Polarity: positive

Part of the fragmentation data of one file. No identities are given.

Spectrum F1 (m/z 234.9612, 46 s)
Very strong (> 60 %): 84.9599 | Strong (25–60 %): 58.9603 119.0866 168.0437

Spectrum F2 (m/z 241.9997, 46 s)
Very strong (> 60 %): 84.9597 162.9939 218.9839 | Strong (25–60 %): 134.9990 190.9887 200.9731 218.9494 | Medium (5–25 %): 116.9887 144.9830 236.9590

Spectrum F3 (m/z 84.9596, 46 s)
Very strong (> 60 %): 56.9648 84.9597 | Weak (≤ 5 %): 68.0245

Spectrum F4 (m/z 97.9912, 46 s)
Very strong (> 60 %): 56.9647 | Weak (≤ 5 %): 87.0041

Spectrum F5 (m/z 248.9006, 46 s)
Very strong (> 60 %): 57.3139 64.7504 68.3385 70.2874 79.2315 104.1602 130.3378 193.8548

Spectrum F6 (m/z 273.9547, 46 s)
Very strong (> 60 %): 84.9598 | Strong (25–60 %): 116.1559 123.0891 216.8192 229.0557

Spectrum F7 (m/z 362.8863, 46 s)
Very strong (> 60 %): 158.9282 | Strong (25–60 %): 55.8188 63.3193 84.9596 122.1061

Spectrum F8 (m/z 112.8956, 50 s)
Very strong (> 60 %): 72.9372 89.0022 | Strong (25–60 %): 90.0005 90.9475

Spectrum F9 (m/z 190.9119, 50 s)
Very strong (> 60 %): 47.0558 58.3358 70.0652 86.2677 155.7633 173.1682

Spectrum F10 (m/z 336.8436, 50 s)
Very strong (> 60 %): 114.0916 114.1027 116.0707 130.0975 175.1178 257.1608 319.1659 | Strong (25–60 %): 111.8990 112.0870 154.0867

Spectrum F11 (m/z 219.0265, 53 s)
Very strong (> 60 %): 58.3199 68.2478 70.5697 83.0893 114.1911 141.1305 173.2874 194.8911

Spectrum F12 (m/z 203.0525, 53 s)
Very strong (> 60 %): 203.0530 | Weak (≤ 5 %): 142.9755

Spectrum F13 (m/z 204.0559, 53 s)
Very strong (> 60 %): 204.0565 | Medium (5–25 %): 87.9099 97.0289

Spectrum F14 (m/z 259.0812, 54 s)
Very strong (> 60 %): 80.6384 85.3459 141.1324 192.6260

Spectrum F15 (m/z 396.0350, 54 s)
Very strong (> 60 %): 50.8611 57.2871 68.6245 73.1456 74.3422 83.3401 98.3546 141.1476 179.0549 302.6202

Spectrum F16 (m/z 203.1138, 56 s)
Very strong (> 60 %): 63.0472 70.0652 72.8919 91.9230 198.0701

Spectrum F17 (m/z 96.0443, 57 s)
Very strong (> 60 %): 96.0443 | Weak (≤ 5 %): 68.0494

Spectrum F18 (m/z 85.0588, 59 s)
Very strong (> 60 %): 85.0588 | Strong (25–60 %): 67.0165 | Medium (5–25 %): 66.0419 | Weak (≤ 5 %): 40.9819 50.0136 68.0562

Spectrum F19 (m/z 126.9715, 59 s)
Very strong (> 60 %): 55.9346 109.0478 | Strong (25–60 %): 108.0449 114.9716

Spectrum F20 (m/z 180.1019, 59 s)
Very strong (> 60 %): 63.8758 64.5660 68.4010 80.0327 114.0813 150.3244

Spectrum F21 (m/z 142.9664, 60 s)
Very strong (> 60 %): 118.9674 | Strong (25–60 %): 45.2660 49.8834 53.1928 55.9345 58.2590 108.6542

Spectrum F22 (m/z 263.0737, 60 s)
Very strong (> 60 %): 51.0008 75.2518 78.2598 81.6444 110.5829 125.8308 231.0483

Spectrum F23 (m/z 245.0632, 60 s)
Very strong (> 60 %): 245.0629 | Medium (5–25 %): 113.0346 140.9066 152.1983 186.1603

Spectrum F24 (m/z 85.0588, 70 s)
Very strong (> 60 %): 85.0590 | Strong (25–60 %): 67.0165 | Medium (5–25 %): 44.0494 68.0245

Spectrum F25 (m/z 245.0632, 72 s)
Very strong (> 60 %): 245.0631 | Medium (5–25 %): 113.0341 | Weak (≤ 5 %): 71.0123 218.0152

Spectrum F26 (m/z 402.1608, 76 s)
Very strong (> 60 %): 71.9236 85.0282 106.8773 127.0387 244.0259

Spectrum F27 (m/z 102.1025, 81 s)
Very strong (> 60 %): 56.9649 79.0180 102.1029 | Strong (25–60 %): 70.0126 85.0287 88.0231

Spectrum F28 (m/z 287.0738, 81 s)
Very strong (> 60 %): 101.0070 107.0390 164.9391 165.8302

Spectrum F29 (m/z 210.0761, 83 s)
Very strong (> 60 %): 150.0552 | Strong (25–60 %): 156.7651 210.0759

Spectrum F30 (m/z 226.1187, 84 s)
Very strong (> 60 %): 226.1191 | Strong (25–60 %): 83.0910 166.0975 | Medium (5–25 %): 51.0743 73.0460 218.9212
